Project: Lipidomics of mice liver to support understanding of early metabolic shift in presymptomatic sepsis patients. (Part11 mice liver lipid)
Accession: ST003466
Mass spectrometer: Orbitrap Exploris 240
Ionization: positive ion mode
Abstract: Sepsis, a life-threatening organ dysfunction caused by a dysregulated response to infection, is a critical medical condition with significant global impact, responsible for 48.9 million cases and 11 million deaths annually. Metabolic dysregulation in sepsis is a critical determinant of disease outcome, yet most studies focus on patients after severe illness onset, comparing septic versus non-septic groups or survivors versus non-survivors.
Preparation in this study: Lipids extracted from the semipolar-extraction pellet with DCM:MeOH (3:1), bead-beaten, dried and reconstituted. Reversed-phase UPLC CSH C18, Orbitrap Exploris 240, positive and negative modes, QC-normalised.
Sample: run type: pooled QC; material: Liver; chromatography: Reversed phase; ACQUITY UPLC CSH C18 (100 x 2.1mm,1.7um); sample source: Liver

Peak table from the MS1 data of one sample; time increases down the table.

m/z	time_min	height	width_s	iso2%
835.230	6.15	2.6e6	7	55
281.051	6.15	2.3e6	8	-
832.584	6.15	2.2e6	10	-
876.265	6.15	2.2e6	8	-
212.559	6.15	1.7e6	9	-
854.140	6.16	2.3e6	7	-
357.067	6.16	2.2e6	5	-
866.265	6.16	2.1e6	10	-
213.315	6.16	1.7e6	8	-
213.309	6.16	1.1e6	6	-
864.266	6.17	4.1e6	9	-
429.089	6.17	3.0e6	7	-
269.978	6.17	1.6e6	3	-
903.262	6.17	1.2e6	8	-
762.506	6.19	2.2e6	5	-
564.251	6.21	3.6e6	5	27
759.564	6.21	4.8e5	9	-
503.108	6.22	7.7e5	5	-
522.138	6.22	3.7e5	4	-
519.139	6.23	3.2e6	6	-
609.189	6.23	2.4e6	5	48
654.247	6.23	1.2e6	5	-
655.247	6.24	9.7e5	5	-
718.537	6.24	4.6e5	3	-
759.278	6.25	1.7e6	6	35
780.230	6.25	5.2e5	16	-
751.583	6.25	5.0e5	5	-
707.169	6.27	3.9e6	8	48
579.106	6.27	2.3e6	6	39
563.074	6.27	2.1e6	6	-
758.277	6.27	2.0e6	6	-
716.230	6.27	1.1e6	6	49
582.473	6.27	6.6e5	5	-
770.142	6.27	4.7e5	5	-
566.072	6.27	3.5e5	5	-
749.258	6.27	2.9e5	6	-
728.230	6.28	2.9e6	5	-
727.234	6.28	8.1e5	6	-
475.003	6.28	7.1e5	6	-
612.162	6.28	4.9e5	8	-
637.183	6.28	4.6e5	5	-
769.281	6.28	3.2e5	4	-
769.141	6.29	6.0e5	5	-
410.762	6.29	3.4e5	6	-
655.194	6.29	3.3e5	7	-
820.526	6.30	1.3e6	5	22
866.523	6.30	1.0e6	7	-
710.168	6.30	8.4e5	7	-
803.159	6.30	8.1e5	7	-
565.072	6.30	7.7e5	6	-
726.531	6.30	6.2e5	7	-
878.162	6.30	3.4e5	6	-
698.499	6.31	2.6e6	6	14
748.257	6.31	8.1e5	8	-
890.575	6.31	7.8e5	5	-
934.511	6.31	5.3e5	7	-
872.538	6.31	4.8e5	8	-
927.251	6.31	3.6e5	7	-
754.562	6.32	2.0e6	7	-
801.161	6.32	1.3e6	7	-
968.261	6.32	1.3e6	7	80
750.507	6.32	9.9e5	7	-
843.153	6.32	8.4e5	7	-
873.546	6.32	5.2e5	5	-
835.535	6.32	3.3e5	5	-
819.172	6.33	3.3e6	7	67
802.164	6.33	1.1e6	6	-
857.128	6.33	1.0e6	6	-
729.121	6.33	9.8e5	5	45
841.153	6.33	9.5e5	7	-
858.130	6.33	9.1e5	6	-
842.154	6.33	8.8e5	7	-
823.170	6.33	8.2e5	6	-
859.128	6.33	8.2e5	6	27
933.126	6.33	5.0e5	6	81
804.161	6.33	4.2e5	5	-
802.043	6.33	3.4e5	3	-
954.242	6.34	7.6e5	8	67
863.214	6.34	3.3e5	6	-
936.127	6.34	2.9e5	5	-
940.229	6.35	2.0e6	8	78
789.526	6.35	4.4e5	8	-
844.153	6.35	3.7e5	12	-
957.244	6.35	3.0e5	7	-
736.489	6.35	2.9e5	6	-
714.507	6.36	3.9e6	7	11
986.215	6.36	1.5e6	12	87
911.219	6.36	3.7e5	6	-
1043.277	6.36	3.0e5	9	-
1014.246	6.37	5.7e5	10	103
648.254	6.37	3.7e5	7	37
372.102	6.42	2.9e5	20	-
522.150	6.43	9.1e5	7	29
804.262	6.43	3.8e5	7	-
654.247	6.44	1.9e6	5	41
788.232	6.44	7.9e5	5	66
520.140	6.44	5.3e5	12	-
896.258	6.44	4.1e5	8	-
760.201	6.45	4.1e6	7	52
519.139	6.45	9.5e5	10	-
521.137	6.45	3.3e5	8	-
892.257	6.46	1.3e6	7	77
288.922	6.46	3.2e5	18	-
743.174	6.47	3.5e5	5	-
429.089	6.47	3.3e5	10	-
846.122	6.47	2.9e5	3	-
670.240	6.48	8.6e5	7	46
716.229	6.49	2.7e6	9	-
593.158	6.49	1.3e6	7	-
832.585	6.50	4.5e6	12	20
565.073	6.50	1.8e6	7	18
684.203	6.50	9.4e5	8	-
523.097	6.50	7.1e5	6	-
786.504	6.50	6.9e5	7	-
814.538	6.50	5.0e5	13	-
300.145	6.50	4.8e5	29	-
475.003	6.52	1.9e6	8	-
655.195	6.52	1.9e6	6	-
704.148	6.52	1.0e6	6	-
613.164	6.52	8.7e5	8	-
359.029	6.52	4.6e5	7	-
658.193	6.52	3.2e5	8	-
526.431	6.52	3.1e5	22	-
746.222	6.52	3.0e5	8	-
512.416	6.52	2.9e5	10	-
727.140	6.53	2.1e6	8	-
717.229	6.53	2.0e6	8	29
476.004	6.53	1.0e6	7	-
736.241	6.53	7.6e5	8	-
727.234	6.53	6.0e5	6	-
775.152	6.53	3.8e5	5	-
227.449	6.53	3.6e5	9	-
482.405	6.53	2.9e5	24	-
769.140	6.54	1.7e6	8	50
703.150	6.54	1.2e6	6	-
791.121	6.54	7.1e5	7	53
614.161	6.54	6.8e5	7	-
747.259	6.55	4.2e6	10	18
612.164	6.55	2.0e6	7	-
657.193	6.55	6.7e5	6	-
477.001	6.55	6.0e5	6	-
845.120	6.55	5.8e5	8	44
702.149	6.56	1.2e6	8	-
738.507	6.57	4.1e6	11	-
735.242	6.57	2.4e6	8	-
968.259	6.57	1.2e6	10	79
712.166	6.57	7.1e5	10	-
816.589	6.57	3.0e5	7	-
440.358	6.57	2.9e5	5	-
759.589	6.58	1.7e6	5	17
778.535	6.58	1.6e6	8	-
570.547	6.58	1.2e6	5	-
742.561	6.58	7.4e5	5	-
798.527	6.58	4.6e5	5	-
389.397	6.58	3.2e5	28	-
748.567	6.58	2.9e5	4	-
776.522	6.59	2.4e6	6	-
954.243	6.59	6.4e5	9	-
882.601	6.59	6.1e5	8	-
788.522	6.59	5.5e5	6	-
892.300	6.59	5.3e5	8	-
790.537	6.61	2.8e6	6	14
940.228	6.61	1.5e6	10	-
752.522	6.61	1.2e6	6	17
397.754	6.61	5.5e5	4	-
956.243	6.61	3.7e5	8	-
842.591	6.61	3.0e5	5	-
350.893	6.61	2.9e5	6	-
824.542	6.61	2.9e5	5	-
768.554	6.62	1.0e6	7	-
371.241	6.62	6.0e5	7	-
282.905	6.62	3.8e5	6	-
766.575	6.62	2.9e5	4	-
371.264	6.63	1.2e6	4	-
834.574	6.63	7.7e5	3	20
820.587	6.63	3.2e5	8	-
858.600	6.65	7.2e5	8	19
894.300	6.65	3.5e5	5	-
331.248	6.65	2.9e5	9	-
986.217	6.66	9.8e5	8	83
1014.248	6.66	3.0e5	5	75
578.478	6.67	4.2e5	5	-
882.282	6.67	3.0e5	8	-
1000.268	6.68	2.0e6	6	79
893.299	6.68	4.2e5	7	-
725.557	6.69	2.9e6	5	16
714.506	6.69	2.9e6	14	-
942.228	6.69	1.6e6	10	27
864.228	6.69	1.1e6	7	-
866.231	6.69	8.0e5	3	-
958.512	6.70	8.5e5	2	-
990.525	6.70	7.9e5	13	-
487.740	6.70	6.2e5	3	-
965.542	6.70	5.2e5	2	-
774.046	6.70	4.8e5	3	-
886.515	6.71	8.1e5	5	-
846.530	6.72	2.5e6	11	-
827.049	6.72	1.4e6	7	-
860.541	6.72	1.2e6	8	-
801.160	6.72	8.6e5	8	-
